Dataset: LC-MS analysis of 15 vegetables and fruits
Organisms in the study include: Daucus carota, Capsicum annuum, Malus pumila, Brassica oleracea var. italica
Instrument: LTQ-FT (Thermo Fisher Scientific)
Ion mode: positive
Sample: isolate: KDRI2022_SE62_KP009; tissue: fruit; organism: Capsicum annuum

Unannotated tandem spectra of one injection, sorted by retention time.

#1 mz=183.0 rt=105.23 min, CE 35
| m/z | rel. int. |
|---|---|
| 141.8 | 100 |

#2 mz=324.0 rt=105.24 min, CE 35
| m/z | rel. int. |
|---|---|
| 185.8 | 2 |
| 212.0 | 3 |
| 233.9 | 11 |
| 268.1 | 100 |
| 269.9 | 3 |
| 282.9 | 2 |
| 287.9 | 9 |
| 305.9 | 5 |

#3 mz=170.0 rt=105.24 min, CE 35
| m/z | rel. int. |
|---|---|
| 111.9 | 57 |
| 113.9 | 3 |
| 127.8 | 9 |
| 128.9 | 100 |
| 141.7 | 41 |
| 155.8 | 3 |

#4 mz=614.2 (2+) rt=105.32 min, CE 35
| m/z | rel. int. |
|---|---|
| 296.3 | 15 |
| 305.4 | 9 |
| 335.0 | 30 |
| 349.1 | 16 |
| 350.4 | 20 |
| 357.1 | 18 |
| 494.3 | 15 |
| 524.0 | 25 |
| 525.6 | 12 |
| 550.9 | 27 |
| 567.8 | 74 |
| 568.9 | 14 |
| 573.1 | 24 |
| 574.2 | 12 |
| 592.5 | 31 |
| 593.3 | 96 |
| 597.7 | 33 |
| 600.5 | 100 |
| 602.7 | 68 |
| 605.3 | 40 |
| 876.5 | 52 |

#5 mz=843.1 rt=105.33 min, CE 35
| m/z | rel. int. |
|---|---|
| 677.1 | 24 |
| 682.3 | 8 |
| 683.3 | 37 |
| 686.8 | 35 |
| 743.2 | 21 |
| 766.1 | 45 |
| 784.3 | 100 |
| 800.9 | 71 |
| 821.4 | 14 |
| 828.6 | 34 |

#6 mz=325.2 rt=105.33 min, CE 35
| m/z | rel. int. |
|---|---|
| 235.0 | 8 |
| 252.1 | 3 |
| 265.0 | 3 |
| 268.1 | 37 |
| 269.3 | 100 |
| 283.8 | 7 |
| 284.8 | 5 |
| 289.0 | 3 |
| 302.5 | 4 |
| 304.5 | 7 |
| 306.9 | 13 |
| 307.9 | 3 |
| 311.7 | 3 |
| 313.4 | 5 |
| 315.9 | 3 |
| 316.7 | 2 |

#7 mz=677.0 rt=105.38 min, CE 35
| m/z | rel. int. |
|---|---|
| 283.2 | 32 |
| 514.9 | 54 |
| 579.4 | 79 |
| 596.8 | 16 |
| 635.6 | 31 |
| 647.7 | 56 |
| 651.3 | 62 |
| 652.2 | 38 |
| 654.2 | 80 |
| 657.3 | 100 |
| 659.2 | 28 |
| 663.5 | 19 |
| 667.5 | 23 |
| 670.3 | 49 |

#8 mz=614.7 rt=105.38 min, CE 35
| m/z | rel. int. |
|---|---|
| 336.0 | 61 |
| 372.8 | 9 |
| 459.3 | 60 |
| 468.0 | 23 |
| 483.3 | 29 |
| 513.1 | 57 |
| 524.4 | 92 |
| 552.2 | 34 |
| 562.5 | 69 |
| 569.5 | 44 |
| 570.5 | 17 |
| 586.1 | 10 |
| 591.2 | 57 |
| 593.4 | 100 |
| 596.3 | 76 |

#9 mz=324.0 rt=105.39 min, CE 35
| m/z | rel. int. |
|---|---|
| 212.0 | 3 |
| 233.9 | 9 |
| 268.1 | 100 |
| 269.7 | 3 |
| 288.0 | 8 |
| 306.0 | 4 |

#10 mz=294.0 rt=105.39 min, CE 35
| m/z | rel. int. |
|---|---|
| 173.9 | 6 |
| 197.8 | 2 |
| 203.8 | 7 |
| 215.8 | 2 |
| 233.8 | 13 |
| 239.9 | 3 |
| 253.0 | 8 |
| 258.1 | 6 |
| 273.6 | 2 |
| 275.3 | 6 |
| 275.9 | 100 |
| 284.9 | 4 |

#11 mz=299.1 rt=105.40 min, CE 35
| m/z | rel. int. |
|---|---|
| 124.9 | 5 |
| 168.2 | 5 |
| 181.1 | 5 |
| 188.0 | 11 |
| 199.0 | 10 |
| 219.1 | 15 |
| 227.2 | 11 |
| 237.0 | 12 |
| 240.2 | 10 |
| 240.9 | 23 |
| 253.2 | 23 |
| 254.9 | 19 |
| 257.9 | 33 |
| 258.9 | 6 |
| 265.2 | 7 |
| 270.2 | 16 |
| 271.9 | 8 |
| 277.8 | 14 |
| 278.9 | 33 |
| 280.9 | 100 |
| 282.1 | 6 |
| 283.2 | 6 |
| 283.9 | 18 |
| 285.0 | 21 |
| 287.0 | 15 |
| 287.8 | 5 |
| 289.8 | 70 |
| 290.5 | 53 |

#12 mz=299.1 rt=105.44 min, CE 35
| m/z | rel. int. |
|---|---|
| 147.1 | 4 |
| 163.1 | 5 |
| 185.3 | 4 |
| 197.1 | 8 |
| 212.9 | 4 |
| 240.7 | 9 |
| 242.0 | 4 |
| 243.7 | 8 |
| 252.4 | 6 |
| 254.9 | 6 |
| 257.0 | 15 |
| 258.0 | 9 |
| 269.0 | 15 |
| 270.0 | 19 |
| 271.1 | 19 |
| 275.6 | 12 |
| 276.5 | 10 |
| 277.8 | 6 |
| 278.6 | 13 |
| 280.2 | 16 |
| 280.9 | 100 |
| 282.7 | 7 |
| 283.7 | 26 |
| 285.4 | 9 |
| 286.9 | 7 |
| 289.3 | 18 |
| 290.2 | 31 |
| 298.7 | 9 |

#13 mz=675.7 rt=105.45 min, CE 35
| m/z | rel. int. |
|---|---|
| 453.8 | 12 |
| 589.1 | 39 |
| 612.8 | 10 |
| 622.9 | 100 |
| 629.1 | 23 |
| 631.2 | 22 |
| 634.7 | 29 |
| 644.8 | 22 |
| 645.6 | 31 |
| 647.0 | 21 |
| 658.0 | 39 |
| 660.9 | 24 |
| 675.9 | 54 |

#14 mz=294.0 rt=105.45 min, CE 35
| m/z | rel. int. |
|---|---|
| 203.9 | 3 |
| 234.0 | 12 |
| 240.0 | 3 |
| 252.9 | 6 |
| 258.1 | 7 |
| 265.1 | 3 |
| 275.9 | 100 |

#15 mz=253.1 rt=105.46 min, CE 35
| m/z | rel. int. |
|---|---|
| 94.6 | 4 |
| 147.0 | 3 |
| 151.0 | 24 |
| 157.2 | 3 |
| 161.1 | 5 |
| 162.6 | 5 |
| 169.1 | 3 |
| 172.9 | 12 |
| 182.2 | 3 |
| 192.9 | 4 |
| 195.9 | 4 |
| 206.0 | 3 |
| 209.0 | 7 |
| 211.4 | 4 |
| 212.0 | 5 |
| 217.1 | 4 |
| 225.0 | 14 |
| 225.8 | 4 |
| 229.4 | 10 |
| 232.7 | 11 |
| 234.8 | 100 |
| 236.0 | 7 |
| 237.1 | 9 |
| 238.0 | 8 |
| 238.9 | 5 |
| 243.5 | 15 |
| 244.3 | 4 |
| 253.0 | 32 |

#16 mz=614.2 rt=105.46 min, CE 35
| m/z | rel. int. |
|---|---|
| 306.2 | 26 |
| 325.2 | 23 |
| 434.4 | 13 |
| 512.4 | 34 |
| 522.8 | 42 |
| 525.1 | 38 |
| 533.8 | 31 |
| 547.5 | 94 |
| 568.3 | 39 |
| 572.6 | 22 |
| 574.7 | 79 |
| 575.8 | 100 |
| 583.0 | 20 |
| 585.2 | 47 |
| 595.8 | 97 |
| 597.1 | 28 |
| 604.5 | 71 |
| 605.2 | 48 |
| 614.2 | 25 |

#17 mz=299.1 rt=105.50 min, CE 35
| m/z | rel. int. |
|---|---|
| 94.6 | 7 |
| 105.1 | 6 |
| 173.1 | 7 |
| 175.1 | 9 |
| 209.0 | 11 |
| 214.1 | 6 |
| 215.8 | 8 |
| 229.0 | 10 |
| 237.9 | 10 |
| 240.9 | 19 |
| 255.1 | 19 |
| 255.8 | 12 |
| 258.1 | 27 |
| 262.8 | 7 |
| 263.4 | 5 |
| 269.1 | 13 |
| 270.1 | 6 |
| 270.9 | 24 |
| 271.6 | 8 |
| 276.3 | 14 |
| 278.8 | 11 |
| 281.0 | 100 |
| 282.8 | 16 |
| 284.1 | 36 |
| 285.0 | 13 |
| 289.5 | 75 |
| 290.6 | 13 |
| 294.2 | 5 |

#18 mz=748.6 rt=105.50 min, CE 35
| m/z | rel. int. |
|---|---|
| 386.1 | 11 |
| 458.1 | 32 |
| 626.7 | 26 |
| 687.0 | 16 |
| 706.0 | 23 |
| 718.3 | 29 |
| 726.1 | 60 |
| 732.8 | 100 |
| 739.9 | 39 |

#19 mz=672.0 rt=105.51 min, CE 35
| m/z | rel. int. |
|---|---|
| 463.4 | 25 |
| 529.2 | 15 |
| 535.8 | 25 |
| 583.0 | 49 |
| 628.2 | 26 |
| 636.0 | 80 |
| 650.6 | 100 |
| 654.1 | 58 |
| 655.2 | 27 |
| 656.7 | 22 |

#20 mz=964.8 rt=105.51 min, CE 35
| m/z | rel. int. |
|---|---|
| 577.5 | 47 |
| 904.8 | 52 |
| 943.8 | 100 |

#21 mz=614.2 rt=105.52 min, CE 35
| m/z | rel. int. |
|---|---|
| 214.8 | 7 |
| 305.0 | 19 |
| 307.4 | 22 |
| 349.6 | 23 |
| 437.4 | 15 |
| 462.9 | 10 |
| 490.8 | 60 |
| 495.0 | 15 |
| 518.3 | 83 |
| 522.0 | 16 |
| 523.7 | 11 |
| 553.9 | 8 |
| 560.3 | 41 |
| 567.7 | 9 |
| 569.7 | 19 |
| 570.3 | 11 |
| 585.0 | 100 |
| 595.5 | 34 |
| 596.3 | 10 |
| 599.9 | 8 |
| 602.4 | 23 |

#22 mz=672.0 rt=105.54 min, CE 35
| m/z | rel. int. |
|---|---|
| 265.0 | 9 |
| 323.5 | 16 |
| 411.3 | 11 |
| 456.1 | 8 |
| 463.5 | 8 |
| 474.6 | 21 |
| 477.8 | 9 |
| 507.1 | 46 |
| 546.3 | 27 |
| 567.6 | 82 |
| 583.2 | 15 |
| 588.8 | 8 |
| 589.4 | 15 |
| 633.7 | 30 |
| 635.2 | 30 |
| 642.9 | 100 |
| 653.1 | 8 |
| 655.0 | 23 |
| 657.9 | 19 |

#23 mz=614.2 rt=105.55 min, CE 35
| m/z | rel. int. |
|---|---|
| 307.7 | 47 |
| 309.3 | 7 |
| 314.0 | 30 |
| 349.2 | 100 |
| 474.2 | 14 |
| 479.2 | 21 |
| 501.2 | 46 |
| 541.4 | 46 |
| 548.6 | 97 |
| 567.8 | 17 |
| 575.4 | 24 |
| 583.8 | 74 |
| 585.8 | 37 |
| 590.6 | 93 |
| 594.0 | 53 |
| 595.6 | 48 |
| 596.8 | 72 |
| 599.0 | 78 |
| 604.7 | 59 |

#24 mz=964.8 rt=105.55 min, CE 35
| m/z | rel. int. |
|---|---|
| 923.9 | 100 |

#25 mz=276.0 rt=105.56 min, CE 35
| m/z | rel. int. |
|---|---|
| 126.9 | 5 |
| 143.9 | 5 |
| 164.2 | 9 |
| 169.9 | 45 |
| 173.9 | 71 |
| 182.0 | 9 |
| 187.7 | 7 |
| 196.0 | 6 |
| 197.9 | 30 |
| 199.9 | 45 |
| 203.9 | 14 |
| 209.9 | 33 |
| 215.8 | 25 |
| 218.1 | 5 |
| 228.0 | 69 |
| 231.9 | 8 |
| 234.8 | 100 |
| 240.1 | 15 |
| 244.3 | 9 |
| 245.9 | 25 |
| 248.0 | 18 |
| 253.0 | 10 |
| 253.8 | 7 |
| 257.9 | 66 |
| 261.1 | 13 |
| 262.4 | 14 |
| 270.4 | 5 |
| 275.9 | 7 |

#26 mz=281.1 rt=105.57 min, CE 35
| m/z | rel. int. |
|---|---|
| 249.0 | 4 |
| 262.9 | 4 |
| 265.0 | 100 |
| 266.0 | 7 |

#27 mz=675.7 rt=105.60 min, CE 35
| m/z | rel. int. |
|---|---|
| 308.7 | 26 |
| 346.1 | 84 |
| 512.4 | 31 |
| 513.2 | 64 |
| 562.8 | 75 |
| 569.5 | 86 |
| 594.0 | 65 |
| 598.9 | 57 |
| 603.0 | 72 |
| 631.9 | 28 |
| 651.3 | 20 |
| 655.4 | 100 |
| 657.0 | 22 |
| 658.3 | 40 |

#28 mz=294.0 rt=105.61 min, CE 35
| m/z | rel. int. |
|---|---|
| 173.9 | 4 |
| 203.8 | 4 |
| 214.9 | 4 |
| 234.0 | 18 |
| 240.0 | 3 |
| 252.9 | 3 |
| 258.1 | 3 |
| 276.0 | 100 |
| 276.9 | 3 |
| 284.8 | 6 |
| 285.5 | 4 |
| 293.7 | 2 |

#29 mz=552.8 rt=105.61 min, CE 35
| m/z | rel. int. |
|---|---|
| 251.8 | 12 |
| 267.9 | 9 |
| 270.3 | 17 |
| 299.3 | 12 |
| 371.2 | 17 |
| 408.9 | 22 |
| 413.0 | 38 |
| 464.9 | 47 |
| 468.9 | 29 |
| 474.1 | 26 |
| 480.9 | 55 |
| 490.6 | 14 |
| 492.0 | 61 |
| 503.3 | 42 |
| 506.2 | 14 |
| 512.1 | 50 |
| 519.1 | 81 |
| 521.8 | 30 |
| 528.8 | 26 |
| 533.4 | 39 |
| 534.4 | 100 |
| 538.9 | 49 |
| 543.0 | 45 |
| 543.9 | 53 |

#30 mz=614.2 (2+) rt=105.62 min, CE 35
| m/z | rel. int. |
|---|---|
| 200.0 | 8 |
| 286.6 | 17 |
| 306.3 | 5 |
| 308.5 | 6 |
| 356.8 | 17 |
| 497.1 | 7 |
| 523.8 | 8 |
| 542.2 | 50 |
| 568.0 | 5 |
| 573.3 | 18 |
| 584.8 | 23 |
| 592.4 | 39 |
| 602.0 | 100 |
| 604.4 | 34 |

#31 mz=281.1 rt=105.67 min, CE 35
| m/z | rel. int. |
|---|---|
| 249.0 | 6 |
| 262.9 | 5 |
| 265.0 | 100 |
| 266.1 | 5 |

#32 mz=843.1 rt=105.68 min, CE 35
| m/z | rel. int. |
|---|---|
| 275.3 | 24 |
| 317.2 | 6 |
| 443.0 | 34 |
| 646.3 | 11 |
| 703.6 | 6 |
| 767.2 | 36 |
| 773.5 | 28 |
| 799.0 | 8 |
| 803.0 | 17 |
| 824.3 | 33 |
| 825.0 | 22 |
| 830.3 | 100 |

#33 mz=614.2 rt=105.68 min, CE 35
| m/z | rel. int. |
|---|---|
| 257.1 | 17 |
| 305.1 | 20 |
| 306.6 | 16 |
| 307.6 | 26 |
| 309.4 | 23 |
| 468.3 | 26 |
| 472.2 | 23 |
| 507.5 | 21 |
| 529.0 | 76 |
| 537.8 | 18 |
| 541.3 | 8 |
| 554.0 | 43 |
| 568.9 | 44 |
| 572.7 | 54 |
| 573.6 | 29 |
| 578.6 | 100 |
| 588.2 | 18 |
| 600.6 | 60 |

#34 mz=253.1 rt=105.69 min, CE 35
| m/z | rel. int. |
|---|---|
| 128.8 | 3 |
| 137.0 | 4 |
| 150.9 | 32 |
| 161.0 | 7 |
| 165.0 | 8 |
| 171.2 | 2 |
| 174.8 | 3 |
| 180.9 | 7 |
| 185.2 | 8 |
| 190.8 | 3 |
| 195.0 | 3 |
| 196.9 | 5 |
| 207.0 | 7 |
| 209.0 | 12 |
| 210.3 | 4 |
| 211.8 | 3 |
| 223.0 | 5 |
| 225.1 | 30 |
| 226.0 | 10 |
| 234.8 | 100 |
| 236.2 | 10 |
| 237.1 | 5 |
| 238.1 | 9 |
| 239.4 | 7 |
| 243.3 | 4 |
| 243.9 | 9 |
| 244.7 | 6 |
| 252.8 | 22 |

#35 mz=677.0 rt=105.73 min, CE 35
| m/z | rel. int. |
|---|---|
| 348.6 | 12 |
| 496.7 | 12 |
| 587.2 | 11 |
| 599.7 | 12 |
| 630.6 | 9 |
| 631.6 | 26 |
| 640.8 | 40 |
| 658.5 | 13 |
| 659.5 | 12 |
| 665.0 | 100 |

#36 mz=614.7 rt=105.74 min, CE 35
| m/z | rel. int. |
|---|---|
| 308.4 | 22 |
| 383.2 | 18 |
| 386.0 | 9 |
| 506.6 | 18 |
| 526.9 | 25 |
| 535.0 | 13 |
| 539.5 | 19 |
| 554.8 | 52 |
| 556.7 | 13 |
| 596.5 | 100 |
| 597.3 | 15 |
| 598.3 | 9 |
| 607.5 | 9 |

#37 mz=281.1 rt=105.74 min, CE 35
| m/z | rel. int. |
|---|---|
| 248.9 | 4 |
| 262.8 | 2 |
| 265.0 | 100 |
| 266.1 | 6 |

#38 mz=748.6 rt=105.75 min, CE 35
| m/z | rel. int. |
|---|---|
| 648.4 | 60 |
| 668.6 | 29 |
| 701.2 | 87 |
| 712.1 | 100 |

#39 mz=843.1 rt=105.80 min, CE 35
| m/z | rel. int. |
|---|---|
| 434.4 | 26 |
| 704.9 | 38 |
| 706.2 | 100 |
| 739.3 | 68 |
| 744.5 | 86 |
| 801.5 | 58 |
| 813.6 | 67 |

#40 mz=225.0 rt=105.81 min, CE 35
| m/z | rel. int. |
|---|---|
| 114.9 | 2 |
| 147.0 | 2 |
| 154.9 | 7 |
| 180.8 | 4 |
| 182.9 | 4 |
| 183.7 | 3 |
| 207.0 | 40 |
| 208.2 | 8 |
| 209.0 | 100 |
| 211.0 | 4 |
| 215.6 | 10 |
| 224.9 | 4 |

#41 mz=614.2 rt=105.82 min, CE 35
| m/z | rel. int. |
|---|---|
| 306.7 | 6 |
| 307.8 | 26 |
| 509.9 | 43 |
| 523.4 | 18 |
| 541.8 | 21 |
| 551.7 | 7 |
| 553.6 | 45 |
| 568.7 | 15 |
| 575.6 | 33 |
| 581.6 | 41 |
| 583.4 | 21 |
| 593.2 | 83 |
| 594.5 | 100 |
| 595.3 | 26 |
| 597.4 | 29 |
| 598.6 | 5 |
| 605.3 | 14 |
| 614.0 | 25 |

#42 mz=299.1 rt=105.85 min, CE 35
| m/z | rel. int. |
|---|---|
| 193.0 | 28 |
| 218.9 | 14 |
| 226.6 | 15 |
| 235.2 | 16 |
| 239.2 | 20 |
| 242.1 | 11 |
| 245.0 | 18 |
| 253.0 | 11 |
| 255.2 | 9 |
| 257.2 | 14 |
| 261.9 | 42 |
| 263.3 | 5 |
| 269.4 | 64 |
| 271.0 | 7 |
| 281.0 | 100 |
| 282.8 | 7 |
| 283.4 | 18 |
| 286.5 | 8 |
| 290.9 | 7 |
| 298.9 | 9 |

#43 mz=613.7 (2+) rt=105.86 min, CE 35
| m/z | rel. int. |
|---|---|
| 540.9 | 100 |
| 552.4 | 24 |
| 570.5 | 64 |
| 622.6 | 42 |

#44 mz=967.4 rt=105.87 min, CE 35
| m/z | rel. int. |
|---|---|
| 939.7 | 100 |
